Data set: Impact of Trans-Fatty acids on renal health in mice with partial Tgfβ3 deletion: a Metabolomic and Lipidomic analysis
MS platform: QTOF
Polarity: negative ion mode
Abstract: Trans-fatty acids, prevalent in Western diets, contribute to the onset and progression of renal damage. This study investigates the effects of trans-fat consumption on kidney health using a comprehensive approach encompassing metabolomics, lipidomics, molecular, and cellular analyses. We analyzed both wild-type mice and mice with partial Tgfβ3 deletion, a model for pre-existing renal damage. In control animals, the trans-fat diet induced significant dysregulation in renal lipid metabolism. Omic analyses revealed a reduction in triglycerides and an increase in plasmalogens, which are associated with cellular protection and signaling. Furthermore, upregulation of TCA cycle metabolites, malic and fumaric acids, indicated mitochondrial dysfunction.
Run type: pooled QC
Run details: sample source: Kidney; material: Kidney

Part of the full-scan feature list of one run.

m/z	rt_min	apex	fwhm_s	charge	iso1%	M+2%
847.489	12.55	2.1e3	26	1	63	-
945.510	12.55	1.9e3	27	-	-	-
897.492	12.55	1.7e3	30	-	-	-
982.457	12.55	1.7e3	30	-	-	-
875.147	12.55	1.1e3	114	-	-	-
256.953	12.55	1.0e3	15	-	-	-
310.965	12.56	2.3e3	258	-	-	-
248.966	12.56	1.2e3	8	-	-	-
780.517	12.60	2.3e3	20	1	53	-
57.951	12.60	1.3e3	89	-	-	-
196.970	12.60	1.0e3	57	-	-	-
831.094	12.61	1.4e3	239	-	-	-
265.972	12.63	2.8e3	252	-	-	-
681.059	12.63	2.2e3	254	-	-	-
219.968	12.65	2.4e3	258	-	-	-
239.903	12.66	1.3e3	7	-	-	-
796.524	12.68	1.4e3	39	-	-	-
874.146	12.68	1.4e3	77	-	-	-
281.967	12.68	1.1e3	32	-	-	-
822.538	12.70	2.1e3	19	1	46	-
607.041	12.73	2.3e3	253	-	-	-
795.518	12.75	2.9e3	35	-	-	-
123.005	12.75	1.1e3	80	-	-	-
371.005	12.76	1.0e3	251	-	-	-
221.975	12.80	1.3e3	22	-	-	-
804.481	12.81	1.6e3	24	-	-	-
166.866	12.81	1.6e3	91	-	-	-
352.859	12.83	2.4e3	22	-	-	-
256.952	12.83	1.1e3	12	-	-	-
444.021	12.86	1.3e3	242	-	-	-
949.504	12.88	1.8e3	17	1	69	-
901.506	12.90	1.3e3	21	-	-	-
752.535	12.93	1.2e3	42	-	-	-
451.969	12.98	1.0e3	51	-	-	-
818.517	12.98	9.8e2	36	-	-	-
957.444	13.00	1.1e3	19	1	56	-
221.968	13.00	1.1e3	11	-	-	-
473.400	13.01	1.4e3	58	-	-	-
925.505	13.03	3.1e3	18	1	60	24
841.523	13.03	2.3e3	20	1	66	-
